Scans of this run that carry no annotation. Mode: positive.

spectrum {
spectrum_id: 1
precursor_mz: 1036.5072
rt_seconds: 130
mass/charge, Abund
397.202, 0.065
531.275, 1.000
548.302, 0.499
1036.515, 0.444
}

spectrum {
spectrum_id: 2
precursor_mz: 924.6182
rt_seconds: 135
mass/charge, Abund
195.121, 0.179
377.325, 0.487
394.352, 1.000
531.268, 0.047
546.352, 0.396
547.359, 0.126
548.359, 0.099
554.265, 0.049
570.232, 0.041
864.538, 0.047
864.566, 0.045
866.612, 0.045
907.400, 0.047
}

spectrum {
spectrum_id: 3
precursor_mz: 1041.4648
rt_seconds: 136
mass/charge, Abund
510.361, 0.066
511.368, 0.054
546.351, 0.121
547.355, 0.066
553.257, 1.000
1041.466, 0.698
}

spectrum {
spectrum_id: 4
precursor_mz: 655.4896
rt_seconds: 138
mass/charge, Abund
301.139, 0.104
301.209, 1.000
377.266, 0.581
399.243, 0.055
524.369, 0.116
573.409, 0.041
638.313, 0.053
655.484, 0.904
}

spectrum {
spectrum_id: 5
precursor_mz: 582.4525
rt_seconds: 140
mass/charge, Abund
184.073, 0.115
506.360, 0.082
524.370, 1.000
}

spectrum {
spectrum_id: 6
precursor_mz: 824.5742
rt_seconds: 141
mass/charge, Abund
465.235, 0.140
487.280, 0.111
546.353, 0.641
568.336, 0.072
824.574, 1.000
}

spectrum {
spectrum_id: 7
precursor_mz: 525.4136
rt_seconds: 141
mass/charge, Abund
86.098, 0.055
104.108, 0.258
105.111, 0.111
125.001, 0.082
184.074, 0.767
185.077, 0.427
258.110, 0.053
342.310, 0.128
448.293, 0.065
507.365, 1.000
523.705, 0.096
}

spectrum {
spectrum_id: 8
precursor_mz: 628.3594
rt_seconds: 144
mass/charge, Abund
89.060, 0.100
104.106, 0.041
133.086, 0.219
177.112, 0.133
221.137, 0.045
371.232, 0.052
415.254, 1.000
465.238, 0.241
487.277, 0.379
546.354, 0.988
568.333, 0.133
611.473, 0.227
628.356, 0.752
}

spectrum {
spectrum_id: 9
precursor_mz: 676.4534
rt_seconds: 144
mass/charge, Abund
184.073, 0.156
616.177, 1.000
676.449, 0.917
}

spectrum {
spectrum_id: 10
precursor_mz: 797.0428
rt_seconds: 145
mass/charge, Abund
487.279, 0.126
524.371, 0.698
525.374, 0.072
546.353, 1.000
547.359, 0.081
797.040, 0.145
}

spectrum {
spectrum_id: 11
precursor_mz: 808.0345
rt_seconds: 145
mass/charge, Abund
487.279, 0.176
546.353, 1.000
547.355, 0.112
808.034, 0.276
}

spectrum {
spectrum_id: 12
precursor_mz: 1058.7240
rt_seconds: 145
mass/charge, Abund
524.372, 0.207
546.353, 0.119
1047.736, 1.000
1048.738, 0.209
1058.721, 0.876
}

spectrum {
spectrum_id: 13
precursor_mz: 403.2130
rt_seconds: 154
mass/charge, Abund
59.066, 0.022
321.210, 0.534
343.208, 0.140
362.217, 0.052
386.316, 0.028
403.211, 1.000
}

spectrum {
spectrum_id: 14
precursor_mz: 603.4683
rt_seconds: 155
mass/charge, Abund
59.062, 0.126
101.108, 0.067
320.200, 0.085
321.210, 1.000
541.229, 0.066
542.230, 0.235
545.314, 0.066
603.461, 0.496
}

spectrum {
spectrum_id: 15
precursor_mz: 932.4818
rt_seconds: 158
mass/charge, Abund
581.242, 0.090
637.305, 1.000
654.333, 0.604
932.481, 0.177
}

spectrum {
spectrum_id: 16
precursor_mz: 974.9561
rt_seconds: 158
mass/charge, Abund
581.239, 0.124
637.304, 1.000
638.306, 0.233
639.309, 0.052
654.335, 0.250
655.329, 0.050
659.285, 0.708
660.287, 0.124
966.448, 0.046
974.959, 0.801
}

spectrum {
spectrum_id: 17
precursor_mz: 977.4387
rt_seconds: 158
mass/charge, Abund
659.286, 1.000
660.290, 0.142
977.435, 0.929
}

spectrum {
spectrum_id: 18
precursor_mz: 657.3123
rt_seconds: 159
mass/charge, Abund
528.190, 0.045
581.242, 0.074
582.247, 0.054
583.251, 0.094
584.252, 0.282
637.304, 0.213
638.310, 0.182
639.312, 0.046
640.315, 1.000
}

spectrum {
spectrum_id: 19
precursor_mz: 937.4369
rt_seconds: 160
mass/charge, Abund
301.142, 0.395
659.289, 0.992
937.442, 1.000
}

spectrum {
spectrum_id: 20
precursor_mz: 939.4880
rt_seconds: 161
mass/charge, Abund
301.140, 0.379
302.144, 0.326
303.149, 0.131
392.350, 0.077
408.365, 0.129
409.367, 0.055
531.275, 0.052
532.289, 0.045
583.356, 0.044
583.398, 0.073
584.394, 0.047
637.314, 0.115
655.349, 0.041
659.290, 0.491
660.296, 0.819
661.293, 1.000
795.858, 0.076
879.365, 0.052
}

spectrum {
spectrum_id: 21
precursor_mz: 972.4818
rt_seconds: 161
mass/charge, Abund
581.244, 0.168
637.306, 1.000
638.313, 0.274
654.333, 0.534
655.337, 0.091
972.483, 0.322
}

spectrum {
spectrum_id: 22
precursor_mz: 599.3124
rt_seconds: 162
mass/charge, Abund
69.049, 0.082
119.088, 0.198
133.063, 0.066
163.114, 0.073
179.109, 0.133
217.154, 0.047
219.172, 0.383
235.153, 0.048
263.127, 0.031
307.116, 0.061
321.243, 0.034
372.247, 0.097
411.189, 0.038
457.155, 0.148
470.257, 0.103
526.297, 0.087
531.279, 0.668
531.318, 0.029
537.205, 0.029
555.236, 0.045
582.245, 0.160
582.368, 0.046
599.311, 1.000
}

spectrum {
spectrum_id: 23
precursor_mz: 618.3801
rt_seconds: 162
mass/charge, Abund
88.078, 0.015
88.113, 0.238
119.084, 0.014
263.125, 0.018
531.272, 0.091
559.171, 0.043
560.354, 0.013
618.377, 1.000
}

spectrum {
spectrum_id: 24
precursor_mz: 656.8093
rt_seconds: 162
mass/charge, Abund
525.180, 0.068
527.187, 0.082
581.242, 0.328
582.245, 0.123
583.248, 0.352
584.251, 0.137
637.306, 1.000
638.305, 0.129
639.313, 0.880
640.315, 0.481
654.330, 0.180
656.810, 0.361
}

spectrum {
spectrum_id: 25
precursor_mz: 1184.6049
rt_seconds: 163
mass/charge, Abund
397.201, 0.058
531.274, 1.000
548.300, 0.126
637.301, 0.120
654.330, 0.056
1184.599, 0.522
}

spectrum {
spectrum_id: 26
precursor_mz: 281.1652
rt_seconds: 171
mass/charge, Abund
122.031, 0.044
149.022, 0.633
150.027, 0.813
151.028, 1.000
205.086, 0.055
206.087, 0.095
207.091, 0.147
281.165, 0.254
}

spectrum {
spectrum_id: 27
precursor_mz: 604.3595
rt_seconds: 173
mass/charge, Abund
59.061, 0.012
74.098, 0.123
88.113, 0.036
184.070, 0.021
237.154, 0.024
279.154, 0.051
325.271, 0.253
325.296, 0.021
326.273, 0.173
441.325, 0.040
531.272, 0.089
531.291, 0.040
544.122, 0.027
546.350, 0.027
569.399, 0.018
604.363, 1.000
}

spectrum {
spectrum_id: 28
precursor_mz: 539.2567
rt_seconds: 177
mass/charge, Abund
104.108, 0.024
107.049, 0.029
131.049, 0.009
131.085, 0.024
141.068, 0.009
144.059, 0.010
159.080, 0.204
175.015, 0.055
184.072, 0.110
185.076, 0.026
231.078, 0.059
253.121, 0.025
258.115, 0.009
261.109, 0.013
483.190, 0.105
521.383, 0.081
537.539, 0.012
539.255, 1.000
}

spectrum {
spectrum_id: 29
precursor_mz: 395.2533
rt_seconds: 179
mass/charge, Abund
69.047, 0.182
84.080, 0.150
88.115, 0.154
116.146, 0.059
117.100, 0.532
119.087, 0.119
179.069, 0.073
217.048, 0.644
244.974, 0.257
261.045, 0.088
288.942, 0.093
321.212, 0.965
335.146, 0.100
335.226, 1.000
353.947, 0.103
377.114, 0.212
377.132, 0.417
378.312, 0.319
378.335, 0.319
}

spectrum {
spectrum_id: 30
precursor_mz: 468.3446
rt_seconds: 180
mass/charge, Abund
62.061, 0.028
71.088, 0.010
83.087, 0.007
85.102, 0.009
88.113, 0.018
97.106, 0.013
133.085, 0.007
167.150, 0.010
173.019, 0.010
177.113, 0.018
283.170, 0.043
295.324, 0.013
307.237, 0.013
327.321, 0.039
407.289, 0.011
415.340, 0.008
415.360, 0.015
425.301, 0.160
433.256, 0.016
450.326, 0.097
450.346, 0.049
451.363, 0.020
451.401, 0.020
468.346, 1.000
}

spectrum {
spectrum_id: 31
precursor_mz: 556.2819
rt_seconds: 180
mass/charge, Abund
159.081, 0.143
231.076, 0.043
483.197, 0.084
539.255, 1.000
}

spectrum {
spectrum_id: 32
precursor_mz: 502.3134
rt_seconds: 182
mass/charge, Abund
71.087, 0.066
88.073, 0.118
88.113, 0.852
119.088, 0.103
133.066, 0.261
157.100, 0.148
171.114, 0.124
173.129, 0.104
183.122, 0.107
191.141, 0.087
201.119, 0.112
201.137, 0.089
289.196, 0.161
335.200, 0.115
351.181, 0.133
351.200, 0.552
361.278, 0.180
365.241, 1.000
370.356, 0.773
415.202, 0.064
415.222, 0.064
442.122, 0.099
467.390, 0.102
485.348, 0.751
}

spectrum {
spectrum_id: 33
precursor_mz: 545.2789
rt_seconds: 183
mass/charge, Abund
183.041, 0.114
229.003, 0.339
379.107, 0.089
435.170, 1.000
545.279, 0.492
}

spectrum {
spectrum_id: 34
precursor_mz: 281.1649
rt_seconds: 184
mass/charge, Abund
121.026, 0.043
149.023, 0.578
150.026, 0.854
151.028, 1.000
206.088, 0.092
207.090, 0.168
281.164, 0.212
}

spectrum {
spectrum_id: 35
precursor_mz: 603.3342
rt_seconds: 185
mass/charge, Abund
59.062, 0.050
73.080, 0.010
104.108, 0.006
184.073, 0.011
228.996, 0.007
325.255, 0.010
325.271, 0.011
325.286, 0.010
435.170, 0.106
545.275, 0.008
545.290, 0.017
603.333, 1.000
}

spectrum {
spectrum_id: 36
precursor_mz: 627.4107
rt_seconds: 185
mass/charge, Abund
219.174, 1.000
627.412, 0.794
}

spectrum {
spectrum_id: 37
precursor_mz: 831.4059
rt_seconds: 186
mass/charge, Abund
301.140, 0.137
553.255, 1.000
831.405, 0.340
}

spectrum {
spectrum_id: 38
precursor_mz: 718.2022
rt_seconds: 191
mass/charge, Abund
184.075, 0.060
329.245, 0.071
616.178, 1.000
617.172, 0.155
659.313, 0.044
718.194, 0.245
}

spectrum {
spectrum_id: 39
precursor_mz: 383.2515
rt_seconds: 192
mass/charge, Abund
301.141, 0.110
323.225, 1.000
383.253, 0.618
}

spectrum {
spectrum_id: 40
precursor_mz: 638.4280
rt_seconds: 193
mass/charge, Abund
59.063, 0.142
581.246, 0.008
582.245, 0.021
621.313, 0.042
621.355, 0.006
638.426, 1.000
}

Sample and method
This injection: run type: pooled QC
Project: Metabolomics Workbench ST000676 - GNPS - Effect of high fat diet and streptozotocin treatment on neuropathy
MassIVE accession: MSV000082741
